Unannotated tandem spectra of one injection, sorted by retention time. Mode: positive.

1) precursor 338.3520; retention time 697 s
mz <- c(67.059, 69.074, 77.041, 79.057, 80.063, 81.074, 82.073, 83.091, 86.064, 91.058, 93.075, 95.089, 96.087, 97.106, 100.079, 107.087, 107.107, 109.109, 111.084, 114.095, 119.091, 121.103, 128.113, 135.121, 147.124, 194.105, 197.981, 278.101)
intensity <- c(15, 23, 12, 42, 8, 23, 11, 46, 16, 29, 100, 27, 18, 31, 10, 30, 10, 14, 21, 12, 10, 18, 12, 12, 11, 9, 14, 11)

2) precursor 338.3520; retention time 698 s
mz <- c(69.076, 71.087, 77.041, 79.058, 81.075, 83.087, 85.107, 86.064, 91.059, 93.073, 95.089, 96.094, 97.069, 97.105, 100.082, 105.074, 106.121, 107.090, 109.107, 111.084, 112.089, 121.109, 124.119, 135.123, 150.141, 186.132, 207.193, 278.882)
intensity <- c(40, 9, 10, 31, 50, 32, 15, 29, 35, 24, 100, 10, 61, 67, 23, 12, 12, 25, 9, 30, 9, 48, 10, 57, 13, 16, 19, 11)

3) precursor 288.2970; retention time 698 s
mz <- c(57.071, 70.069, 71.068, 88.081, 89.083, 91.062, 93.077, 102.095, 106.090, 106.098, 111.084, 124.094, 135.003, 148.088, 151.099, 159.109, 166.104, 169.075, 175.065, 178.086, 190.067, 206.042, 207.100, 226.263, 244.268, 252.287, 270.285, 288.297)
intensity <- c(11, 17, 7, 100, 6, 8, 6, 72, 35, 6, 9, 13, 6, 11, 8, 12, 6, 13, 6, 7, 9, 14, 6, 13, 10, 6, 14, 29)

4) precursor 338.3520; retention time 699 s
mz <- c(67.060, 69.073, 72.048, 72.083, 79.054, 79.061, 81.073, 83.088, 85.070, 93.074, 95.089, 96.087, 97.070, 97.107, 100.079, 105.073, 107.090, 109.106, 111.086, 114.099, 121.104, 125.101, 135.126, 138.130, 147.120, 149.135, 184.212, 283.164)
intensity <- c(20, 34, 10, 22, 32, 17, 29, 65, 12, 100, 36, 12, 9, 40, 13, 22, 36, 33, 21, 19, 26, 15, 14, 10, 22, 18, 9, 19)

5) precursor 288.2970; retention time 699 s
mz <- c(70.071, 71.085, 71.092, 72.089, 85.106, 86.066, 88.080, 88.103, 95.086, 102.097, 106.091, 108.094, 109.083, 117.024, 121.069, 134.065, 142.128, 151.069, 196.115, 198.099, 200.027, 203.013, 205.038, 227.273, 235.148, 243.087, 270.287, 272.289)
intensity <- c(9, 6, 11, 6, 5, 5, 100, 13, 9, 25, 57, 5, 5, 12, 5, 10, 5, 6, 5, 5, 5, 5, 5, 6, 5, 5, 8, 5)

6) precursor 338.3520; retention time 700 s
mz <- c(67.056, 69.075, 74.061, 77.044, 79.060, 81.062, 81.073, 83.089, 91.063, 93.075, 95.090, 96.103, 97.070, 97.104, 100.079, 107.091, 109.105, 113.091, 121.106, 130.124, 135.123, 136.126, 139.120, 149.136, 163.157, 181.197, 229.884, 298.322)
intensity <- c(18, 100, 25, 26, 30, 15, 45, 83, 17, 64, 79, 29, 75, 39, 30, 69, 22, 24, 48, 15, 50, 16, 16, 26, 19, 17, 13, 13)

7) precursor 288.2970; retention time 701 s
mz <- c(70.068, 71.073, 71.084, 80.978, 83.087, 86.070, 88.080, 89.081, 91.060, 100.080, 102.099, 106.090, 107.091, 108.070, 139.952, 141.081, 142.087, 147.123, 151.128, 175.031, 205.014, 205.023, 215.189, 270.290, 271.275, 271.290, 272.097, 288.297)
intensity <- c(30, 12, 6, 8, 6, 21, 86, 18, 6, 7, 6, 85, 7, 7, 9, 6, 9, 6, 11, 6, 9, 6, 8, 19, 9, 12, 9, 100)

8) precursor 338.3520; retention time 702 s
mz <- c(69.075, 71.090, 72.099, 77.043, 79.062, 80.063, 81.077, 83.089, 86.062, 91.057, 92.063, 93.074, 95.091, 97.069, 97.106, 99.084, 100.085, 102.097, 107.092, 109.106, 111.081, 111.120, 121.107, 133.107, 153.136, 240.269, 298.319, 299.322)
intensity <- c(49, 15, 8, 21, 20, 13, 15, 49, 12, 21, 8, 44, 32, 18, 26, 8, 12, 9, 15, 27, 14, 19, 45, 13, 8, 31, 100, 12)

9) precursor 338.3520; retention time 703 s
mz <- c(69.076, 77.044, 79.057, 81.073, 83.090, 86.061, 86.104, 91.060, 93.075, 94.079, 95.089, 97.069, 97.107, 98.103, 100.067, 100.082, 102.098, 105.075, 109.105, 111.088, 111.123, 116.110, 121.105, 122.104, 135.124, 149.139, 220.256, 298.321)
intensity <- c(15, 13, 30, 55, 27, 10, 12, 17, 37, 11, 31, 17, 26, 19, 12, 10, 24, 18, 11, 13, 17, 19, 11, 12, 14, 15, 10, 100)

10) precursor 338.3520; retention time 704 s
mz <- c(57.072, 67.059, 69.073, 77.043, 79.060, 81.073, 83.089, 84.093, 86.065, 91.057, 93.074, 95.089, 97.072, 97.104, 98.069, 100.080, 102.095, 105.073, 107.090, 109.104, 111.083, 111.123, 114.128, 121.108, 125.100, 135.125, 298.319, 299.318)
intensity <- c(6, 7, 22, 9, 27, 12, 59, 6, 6, 12, 25, 27, 11, 30, 6, 6, 24, 14, 19, 15, 7, 8, 16, 8, 7, 12, 100, 15)

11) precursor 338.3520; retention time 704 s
mz <- c(67.056, 69.075, 77.040, 79.057, 81.072, 83.091, 85.107, 86.098, 91.058, 93.074, 95.091, 97.070, 97.107, 100.116, 102.096, 105.074, 109.105, 111.116, 114.097, 117.068, 121.105, 128.105, 135.120, 149.137, 192.190, 212.243, 298.317, 299.320)
intensity <- c(11, 14, 25, 30, 13, 34, 14, 22, 12, 42, 38, 22, 44, 13, 8, 9, 26, 20, 8, 8, 16, 8, 26, 9, 13, 11, 100, 38)

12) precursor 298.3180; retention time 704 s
mz <- c(83.093, 86.058, 87.067, 88.078, 97.105, 100.080, 102.092, 102.099, 103.964, 105.075, 106.088, 109.065, 116.115, 117.117, 130.075, 130.127, 131.096, 144.099, 157.108, 159.122, 160.054, 161.139, 187.155, 192.076, 250.215, 268.275, 285.159, 298.318)
intensity <- c(4, 5, 4, 7, 4, 6, 7, 5, 7, 8, 4, 4, 11, 4, 5, 6, 4, 5, 4, 6, 4, 7, 4, 4, 5, 4, 4, 100)

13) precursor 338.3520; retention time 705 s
mz <- c(67.059, 69.071, 71.090, 79.058, 81.073, 83.054, 83.089, 86.062, 91.057, 93.073, 95.090, 97.070, 97.106, 98.110, 100.081, 102.097, 105.071, 107.090, 111.085, 111.121, 114.132, 121.104, 122.108, 133.109, 149.135, 225.055, 298.317, 299.321)
intensity <- c(17, 27, 21, 29, 13, 11, 45, 16, 9, 27, 23, 10, 23, 13, 10, 9, 18, 25, 16, 12, 7, 10, 7, 7, 16, 8, 100, 23)

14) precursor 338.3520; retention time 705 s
mz <- c(67.059, 72.088, 77.041, 79.057, 81.074, 83.053, 83.092, 86.103, 88.080, 91.057, 92.061, 93.071, 95.088, 97.071, 97.104, 98.105, 100.081, 102.096, 105.071, 107.090, 109.103, 111.085, 121.106, 156.147, 278.896, 296.336, 298.317, 299.323)
intensity <- c(17, 17, 11, 34, 38, 10, 21, 9, 11, 11, 13, 47, 38, 37, 38, 11, 19, 19, 9, 35, 25, 13, 23, 10, 11, 17, 100, 20)

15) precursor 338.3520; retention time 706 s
mz <- c(69.073, 71.089, 77.043, 78.046, 80.059, 81.073, 83.090, 84.094, 86.066, 91.061, 93.073, 95.090, 97.067, 97.105, 100.118, 107.088, 111.090, 113.100, 114.094, 121.103, 125.097, 128.112, 135.117, 144.101, 149.139, 227.021, 282.133, 298.320)
intensity <- c(48, 16, 26, 13, 17, 69, 100, 21, 14, 27, 82, 46, 21, 77, 33, 73, 30, 11, 13, 39, 13, 14, 21, 13, 20, 11, 14, 40)

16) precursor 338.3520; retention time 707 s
mz <- c(67.057, 69.074, 71.090, 72.918, 79.058, 81.074, 83.089, 85.101, 86.068, 86.102, 91.050, 91.058, 93.072, 95.089, 97.070, 97.105, 100.077, 102.091, 105.076, 107.091, 111.121, 121.107, 135.123, 140.149, 149.140, 221.231, 295.328, 296.305)
intensity <- c(12, 25, 12, 12, 56, 60, 78, 12, 25, 19, 17, 27, 57, 100, 40, 78, 14, 10, 13, 51, 21, 34, 13, 15, 16, 17, 15, 16)

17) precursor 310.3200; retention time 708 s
mz <- c(72.048, 72.070, 83.090, 93.077, 97.067, 98.101, 100.078, 101.084, 107.092, 114.094, 128.112, 142.127, 156.145, 209.888, 251.977)
intensity <- c(100, 3, 3, 3, 2, 2, 11, 4, 2, 21, 5, 5, 3, 3, 3)

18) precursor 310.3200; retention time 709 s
mz <- c(72.049, 73.049, 77.044, 81.075, 93.072, 95.092, 100.080, 101.045, 103.053, 114.095, 115.101, 124.097, 128.118, 130.053, 143.062, 145.107, 156.147, 192.083, 209.878, 212.167, 215.060, 226.265, 226.914, 240.110, 251.990, 252.972, 268.307, 282.130)
intensity <- c(100, 6, 6, 6, 5, 8, 20, 6, 5, 11, 14, 5, 12, 7, 4, 5, 13, 4, 5, 4, 5, 7, 6, 5, 8, 5, 6, 7)

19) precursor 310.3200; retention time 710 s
mz <- c(69.074, 72.049, 73.046, 78.986, 83.087, 86.062, 100.080, 103.056, 107.074, 114.094, 116.108, 119.092, 128.117, 134.102, 135.046, 137.143, 141.079, 143.133, 169.114, 170.161, 198.192, 209.879, 212.870, 243.104, 254.925, 292.239, 294.128, 310.318)
intensity <- c(3, 100, 3, 3, 4, 4, 13, 10, 3, 12, 3, 3, 4, 3, 3, 5, 4, 3, 3, 4, 3, 22, 3, 6, 8, 6, 22, 6)

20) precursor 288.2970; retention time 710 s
mz <- c(58.064, 68.049, 70.067, 71.072, 71.090, 85.107, 87.882, 88.079, 91.062, 102.095, 106.091, 107.096, 108.069, 113.073, 117.056, 118.032, 118.094, 132.083, 138.953, 151.129, 170.013, 188.001, 205.023, 227.057, 244.269, 270.297, 271.290, 288.299)
intensity <- c(14, 4, 19, 5, 12, 11, 5, 100, 6, 12, 95, 5, 5, 6, 6, 4, 4, 5, 5, 5, 6, 7, 6, 5, 13, 15, 16, 41)

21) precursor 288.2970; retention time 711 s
mz <- c(70.069, 81.070, 86.062, 88.079, 95.063, 95.086, 98.097, 102.098, 106.091, 108.070, 109.000, 110.070, 122.968, 138.957, 139.974, 149.083, 155.096, 164.119, 177.152, 209.027, 222.942, 227.212, 244.281, 250.978, 267.006, 270.294, 271.286, 288.300)
intensity <- c(27, 4, 4, 100, 4, 5, 5, 20, 45, 4, 3, 3, 4, 9, 4, 3, 3, 3, 3, 3, 3, 4, 4, 6, 5, 13, 5, 53)

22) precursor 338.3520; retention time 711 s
mz <- c(67.061, 69.067, 69.074, 73.052, 79.054, 81.073, 82.078, 83.081, 83.090, 86.062, 86.099, 93.074, 95.080, 95.091, 96.094, 97.067, 97.106, 98.089, 100.079, 105.074, 107.093, 109.102, 111.084, 121.103, 124.119, 135.119, 139.114, 147.125)
intensity <- c(30, 22, 37, 25, 16, 100, 11, 17, 52, 15, 13, 47, 20, 15, 10, 27, 43, 10, 19, 27, 37, 20, 13, 14, 11, 17, 13, 14)

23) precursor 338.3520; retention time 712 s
mz <- c(67.059, 69.074, 71.089, 72.085, 77.042, 79.057, 80.060, 81.075, 82.078, 83.090, 86.097, 93.073, 94.070, 95.090, 97.068, 97.107, 99.080, 100.085, 107.089, 109.106, 111.119, 121.105, 135.122, 146.106, 151.152, 166.090, 177.169, 320.339)
intensity <- c(15, 33, 15, 14, 16, 43, 15, 89, 16, 72, 11, 100, 13, 55, 45, 26, 24, 36, 47, 22, 17, 50, 23, 28, 17, 11, 14, 11)

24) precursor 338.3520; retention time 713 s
mz <- c(69.073, 71.088, 77.042, 79.057, 81.074, 83.052, 83.090, 85.103, 86.065, 91.057, 93.074, 94.075, 95.091, 97.068, 97.105, 100.079, 107.091, 109.104, 111.122, 114.096, 121.107, 125.099, 135.120, 149.141, 210.230, 248.992, 294.134, 296.345)
intensity <- c(71, 28, 17, 17, 79, 12, 68, 13, 13, 77, 43, 11, 66, 73, 100, 23, 50, 53, 17, 26, 25, 17, 17, 52, 15, 14, 14, 21)

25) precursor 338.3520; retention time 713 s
mz <- c(67.058, 69.001, 79.057, 81.074, 82.079, 83.052, 83.090, 85.104, 86.099, 91.058, 93.073, 95.088, 96.092, 97.069, 97.106, 98.105, 100.078, 100.112, 107.091, 109.107, 111.089, 114.097, 121.108, 123.121, 135.120, 153.129, 199.111, 265.012)
intensity <- c(11, 13, 44, 40, 12, 14, 100, 16, 13, 26, 56, 66, 11, 16, 48, 16, 26, 21, 48, 24, 13, 16, 25, 16, 17, 13, 19, 22)

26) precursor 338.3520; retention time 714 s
mz <- c(69.074, 70.081, 72.087, 77.043, 79.058, 81.077, 83.085, 83.091, 84.090, 91.055, 93.076, 95.090, 97.070, 97.105, 98.074, 99.103, 100.078, 107.088, 109.108, 111.086, 111.125, 114.094, 121.108, 125.094, 128.112, 134.092, 135.117, 265.028)
intensity <- c(100, 17, 19, 55, 52, 14, 19, 84, 21, 13, 68, 62, 54, 78, 14, 13, 37, 59, 17, 36, 15, 12, 41, 24, 14, 27, 25, 20)

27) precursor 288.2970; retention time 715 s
mz <- c(70.061, 70.068, 71.072, 72.048, 78.990, 85.105, 88.081, 89.082, 97.083, 102.093, 105.076, 106.090, 107.096, 119.093, 134.106, 135.075, 137.114, 140.955, 150.097, 158.969, 167.159, 182.018, 218.101, 244.271, 270.274, 270.307, 271.296, 288.298)
intensity <- c(18, 47, 4, 5, 5, 16, 83, 8, 15, 13, 11, 55, 11, 4, 4, 6, 4, 7, 5, 4, 5, 5, 16, 18, 10, 6, 23, 100)

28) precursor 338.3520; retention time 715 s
mz <- c(67.056, 69.075, 71.091, 77.044, 79.056, 79.063, 81.074, 83.053, 83.078, 83.089, 85.108, 86.065, 93.074, 95.090, 96.092, 97.068, 97.109, 100.082, 107.089, 109.106, 121.101, 121.113, 125.099, 129.111, 151.149, 153.131, 296.317, 298.333)
intensity <- c(43, 18, 17, 22, 20, 22, 62, 17, 21, 52, 14, 12, 100, 64, 19, 40, 25, 30, 26, 59, 25, 17, 25, 23, 14, 17, 14, 22)

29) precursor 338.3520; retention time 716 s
mz <- c(67.059, 69.074, 70.064, 77.041, 79.057, 81.075, 83.089, 86.098, 91.051, 93.076, 95.089, 96.093, 97.064, 97.105, 100.083, 105.076, 107.090, 110.107, 111.120, 114.089, 121.106, 123.121, 135.123, 139.116, 153.131, 219.215, 297.345, 320.349)
intensity <- c(14, 21, 14, 35, 88, 44, 100, 13, 55, 55, 54, 27, 16, 62, 15, 28, 43, 16, 19, 15, 36, 30, 37, 16, 21, 20, 14, 14)

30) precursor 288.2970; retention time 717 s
mz <- c(70.070, 71.090, 84.085, 85.105, 88.078, 97.110, 102.095, 103.097, 106.091, 121.081, 131.078, 132.053, 133.020, 147.088, 150.080, 151.029, 157.967, 166.979, 172.128, 175.150, 189.074, 195.119, 203.008, 230.897, 235.155, 248.993, 270.294, 270.325)
intensity <- c(18, 3, 7, 4, 100, 4, 19, 4, 47, 4, 4, 5, 6, 3, 3, 7, 4, 3, 4, 12, 3, 4, 4, 4, 4, 8, 18, 11)

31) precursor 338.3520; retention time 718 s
mz <- c(55.062, 67.058, 69.073, 70.076, 71.088, 72.085, 77.042, 79.056, 81.074, 83.091, 85.095, 86.063, 86.097, 91.058, 93.075, 95.089, 97.067, 97.103, 100.078, 107.090, 109.104, 111.084, 111.120, 114.098, 121.106, 123.123, 185.206, 265.024)
intensity <- c(12, 14, 22, 10, 22, 12, 18, 10, 50, 28, 20, 29, 18, 37, 80, 33, 37, 65, 25, 100, 34, 87, 9, 23, 11, 16, 15, 18)

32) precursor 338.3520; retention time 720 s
mz <- c(69.077, 70.069, 79.058, 81.074, 83.091, 86.102, 91.058, 93.073, 94.078, 95.092, 97.068, 97.105, 100.079, 105.073, 107.091, 108.097, 109.106, 110.103, 111.084, 111.102, 111.123, 114.094, 121.108, 122.109, 135.116, 135.126, 139.113, 224.129)
intensity <- c(56, 38, 56, 62, 100, 14, 60, 20, 13, 72, 31, 67, 45, 23, 37, 13, 50, 43, 26, 12, 33, 32, 34, 19, 20, 14, 11, 11)

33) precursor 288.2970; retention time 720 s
mz <- c(70.069, 72.088, 74.062, 85.104, 88.079, 89.077, 103.102, 105.075, 106.091, 107.066, 122.082, 134.098, 140.086, 145.100, 150.062, 151.125, 162.007, 179.095, 179.159, 187.088, 191.112, 203.000, 231.115, 244.268, 248.995, 270.290, 271.276, 288.297)
intensity <- c(41, 10, 9, 8, 100, 31, 6, 6, 61, 4, 7, 8, 5, 7, 5, 7, 7, 5, 7, 7, 7, 5, 5, 14, 8, 37, 6, 39)

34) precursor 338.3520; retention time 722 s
mz <- c(67.059, 69.077, 79.057, 81.075, 83.052, 83.091, 85.108, 91.057, 93.074, 95.089, 97.071, 97.105, 98.073, 107.090, 109.105, 110.101, 111.086, 114.130, 119.094, 121.107, 125.103, 128.105, 135.124, 137.140, 139.118, 142.131, 156.180, 225.088)
intensity <- c(13, 40, 33, 39, 16, 100, 18, 28, 64, 43, 57, 65, 20, 59, 34, 13, 24, 12, 15, 17, 30, 13, 45, 12, 51, 12, 12, 14)

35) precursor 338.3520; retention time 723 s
mz <- c(67.058, 69.074, 77.044, 79.059, 81.075, 83.089, 84.091, 85.106, 91.054, 91.062, 93.074, 95.086, 97.071, 97.106, 100.079, 107.090, 109.101, 111.085, 121.108, 125.098, 128.111, 135.128, 136.126, 149.137, 150.094, 163.156, 251.244, 298.314)
intensity <- c(15, 17, 11, 14, 22, 20, 10, 10, 11, 9, 35, 100, 26, 42, 20, 11, 10, 15, 38, 8, 7, 7, 20, 10, 7, 8, 6, 7)

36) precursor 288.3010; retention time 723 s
mz <- c(70.070, 71.091, 88.079, 100.116, 103.097, 106.066, 106.091, 107.089, 108.088, 114.086, 123.081, 138.949, 142.080, 156.972, 159.970, 163.142, 169.181, 175.118, 189.119, 190.022, 192.053, 227.212, 233.136, 242.255, 244.267, 250.978, 270.286, 271.283)
intensity <- c(74, 11, 100, 5, 9, 6, 66, 9, 6, 5, 5, 5, 7, 5, 5, 7, 5, 5, 8, 6, 5, 6, 10, 5, 8, 5, 24, 5)

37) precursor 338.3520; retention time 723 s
mz <- c(55.056, 67.059, 69.071, 77.044, 78.045, 79.060, 81.075, 83.089, 86.055, 86.101, 91.054, 93.075, 94.077, 95.086, 97.069, 97.106, 100.080, 107.090, 108.093, 109.105, 111.080, 114.097, 119.085, 121.107, 135.122, 139.114, 141.137, 149.140)
intensity <- c(13, 19, 100, 14, 15, 23, 41, 33, 24, 18, 32, 83, 14, 49, 18, 33, 30, 38, 11, 29, 10, 18, 15, 33, 48, 16, 10, 25)

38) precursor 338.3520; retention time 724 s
mz <- c(55.055, 67.055, 69.074, 77.041, 79.057, 81.075, 83.091, 86.066, 91.058, 93.072, 94.082, 95.088, 97.070, 97.105, 105.075, 107.091, 108.097, 111.088, 111.120, 114.095, 121.106, 122.106, 128.116, 135.120, 163.155, 170.110, 193.089, 226.253)
intensity <- c(43, 11, 41, 11, 56, 100, 27, 20, 46, 77, 14, 71, 20, 34, 23, 49, 15, 45, 18, 18, 54, 11, 11, 45, 12, 11, 12, 15)

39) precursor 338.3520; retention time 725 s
mz <- c(67.063, 69.071, 79.060, 81.073, 83.090, 84.094, 91.062, 93.073, 95.089, 97.069, 97.105, 100.080, 100.115, 107.090, 109.105, 111.084, 111.121, 114.099, 119.092, 121.106, 123.121, 135.121, 136.941, 139.116, 159.081, 212.241, 264.138, 296.339)
intensity <- c(15, 47, 61, 28, 100, 13, 14, 92, 60, 97, 54, 16, 14, 33, 30, 13, 10, 12, 14, 33, 16, 35, 14, 16, 15, 16, 13, 14)

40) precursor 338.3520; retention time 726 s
mz <- c(65.039, 67.056, 69.074, 71.089, 79.058, 81.075, 83.091, 85.108, 86.065, 86.096, 91.059, 93.076, 95.089, 96.096, 97.068, 97.108, 98.074, 100.081, 107.093, 111.085, 114.095, 121.105, 125.099, 134.100, 135.123, 177.064, 177.172, 296.301)
intensity <- c(10, 11, 34, 11, 39, 54, 48, 11, 22, 10, 29, 60, 59, 11, 54, 20, 10, 10, 10, 21, 29, 100, 17, 19, 42, 16, 15, 16)

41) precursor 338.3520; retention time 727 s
mz <- c(67.057, 69.073, 77.044, 79.058, 81.074, 83.051, 83.087, 92.062, 93.074, 94.066, 94.079, 95.091, 96.094, 97.069, 97.105, 107.082, 107.090, 109.105, 110.099, 111.120, 121.106, 125.101, 125.132, 128.115, 135.121, 185.087, 296.342, 323.155)
intensity <- c(14, 89, 9, 61, 66, 29, 48, 9, 67, 14, 15, 100, 10, 31, 97, 19, 18, 32, 9, 20, 49, 10, 13, 11, 26, 19, 10, 9)

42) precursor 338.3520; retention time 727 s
mz <- c(67.060, 69.074, 72.043, 77.038, 79.058, 81.075, 83.088, 85.106, 91.058, 93.075, 94.075, 95.089, 96.094, 97.069, 97.105, 100.084, 107.091, 109.108, 111.085, 114.098, 121.104, 123.122, 125.099, 135.124, 139.121, 163.155, 177.153, 296.340)
intensity <- c(18, 31, 17, 21, 28, 22, 44, 39, 12, 89, 69, 100, 14, 32, 62, 22, 66, 17, 15, 19, 58, 22, 12, 24, 14, 17, 12, 13)

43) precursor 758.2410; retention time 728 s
mz <- c(73.050, 147.071, 148.072, 149.049, 184.078, 207.039, 208.040, 209.018, 221.092, 222.092, 223.089, 265.030, 267.006, 268.987, 281.059, 282.060, 283.055, 299.070, 324.998, 326.977, 327.980, 328.967, 341.028, 342.028, 343.026, 355.078, 415.047, 416.047)
intensity <- c(4, 34, 4, 19, 5, 15, 3, 2, 29, 4, 3, 4, 11, 3, 100, 18, 9, 5, 7, 20, 5, 4, 43, 13, 5, 7, 8, 2)

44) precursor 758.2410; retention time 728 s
mz <- c(73.050, 147.071, 148.072, 149.049, 184.080, 207.039, 208.041, 221.091, 222.094, 225.050, 265.030, 267.007, 268.006, 268.988, 281.059, 282.061, 283.058, 299.071, 324.996, 326.974, 327.975, 328.971, 341.028, 342.028, 343.024, 355.080, 400.992, 415.053)
intensity <- c(8, 29, 3, 19, 3, 12, 2, 27, 3, 3, 4, 11, 3, 3, 100, 19, 5, 4, 5, 18, 4, 2, 45, 11, 4, 7, 3, 5)

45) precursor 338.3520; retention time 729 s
mz <- c(55.059, 67.062, 69.073, 77.044, 79.059, 81.073, 83.091, 85.104, 86.065, 91.062, 92.057, 93.072, 94.081, 95.090, 97.071, 97.105, 100.077, 107.089, 109.109, 111.087, 114.100, 119.089, 121.110, 125.101, 135.117, 149.140, 156.140, 165.073)
intensity <- c(16, 18, 52, 31, 85, 90, 73, 30, 28, 22, 27, 100, 15, 42, 37, 74, 20, 81, 33, 33, 21, 31, 31, 25, 25, 42, 20, 33)

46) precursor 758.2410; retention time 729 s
mz <- c(73.051, 147.070, 148.072, 149.051, 184.079, 207.038, 208.040, 209.020, 221.091, 222.092, 225.049, 265.028, 266.027, 267.007, 281.059, 282.061, 283.054, 299.067, 324.995, 326.975, 327.972, 341.027, 342.028, 343.026, 355.078, 400.993, 415.046, 416.049)
intensity <- c(7, 30, 3, 17, 4, 13, 3, 2, 29, 6, 3, 2, 2, 9, 100, 17, 7, 3, 4, 18, 6, 47, 12, 5, 7, 3, 7, 3)

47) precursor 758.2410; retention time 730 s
mz <- c(73.050, 147.071, 148.071, 149.050, 150.052, 184.079, 207.038, 209.016, 221.091, 222.090, 225.048, 265.026, 267.007, 268.988, 281.059, 282.060, 283.058, 299.068, 324.995, 326.975, 327.977, 341.026, 342.027, 343.024, 355.079, 356.082, 400.995, 415.043)
intensity <- c(7, 34, 4, 22, 3, 4, 14, 3, 28, 7, 3, 4, 13, 4, 100, 18, 9, 3, 4, 19, 4, 52, 9, 4, 7, 2, 3, 7)

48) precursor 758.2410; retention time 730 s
mz <- c(73.050, 147.071, 148.072, 149.050, 184.079, 207.038, 208.039, 209.022, 221.090, 222.095, 225.051, 265.029, 267.007, 268.985, 281.059, 282.060, 283.058, 299.070, 324.995, 326.977, 327.974, 341.028, 342.025, 343.027, 355.079, 356.083, 359.035, 415.047)
intensity <- c(6, 31, 4, 16, 4, 16, 3, 5, 29, 3, 5, 4, 9, 2, 100, 18, 7, 4, 5, 18, 4, 46, 11, 4, 7, 3, 3, 7)

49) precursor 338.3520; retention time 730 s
mz <- c(69.074, 71.089, 77.041, 79.058, 81.073, 83.091, 86.063, 86.100, 91.057, 93.073, 93.091, 95.089, 97.069, 97.108, 98.106, 100.080, 107.090, 109.105, 111.085, 111.121, 121.109, 133.110, 135.116, 147.122, 149.138, 153.129, 154.167, 265.025)
intensity <- c(100, 17, 35, 32, 66, 71, 31, 15, 47, 77, 12, 79, 37, 50, 12, 19, 42, 32, 17, 32, 41, 12, 62, 15, 17, 15, 11, 26)

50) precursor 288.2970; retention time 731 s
mz <- c(70.070, 71.089, 85.105, 88.003, 88.080, 97.043, 102.097, 106.091, 122.941, 137.062, 138.957, 149.089, 154.084, 156.971, 164.989, 205.017, 210.990, 226.259, 227.262, 233.106, 238.936, 245.118, 248.990, 254.947, 262.223, 270.286, 270.305, 288.299)
intensity <- c(58, 7, 8, 8, 100, 7, 6, 68, 7, 5, 5, 6, 6, 9, 6, 6, 6, 9, 5, 11, 8, 11, 16, 6, 5, 20, 7, 42)

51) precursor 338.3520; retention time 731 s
mz <- c(67.056, 69.072, 79.059, 81.073, 83.055, 83.090, 84.085, 85.104, 86.064, 91.058, 92.062, 93.074, 95.090, 97.069, 97.107, 97.122, 98.074, 107.088, 109.104, 111.085, 111.120, 114.095, 121.106, 123.124, 133.104, 135.119, 163.156, 199.217)
intensity <- c(27, 50, 34, 41, 17, 72, 14, 21, 15, 37, 17, 62, 100, 51, 45, 25, 24, 40, 17, 23, 46, 16, 56, 24, 17, 41, 17, 17)
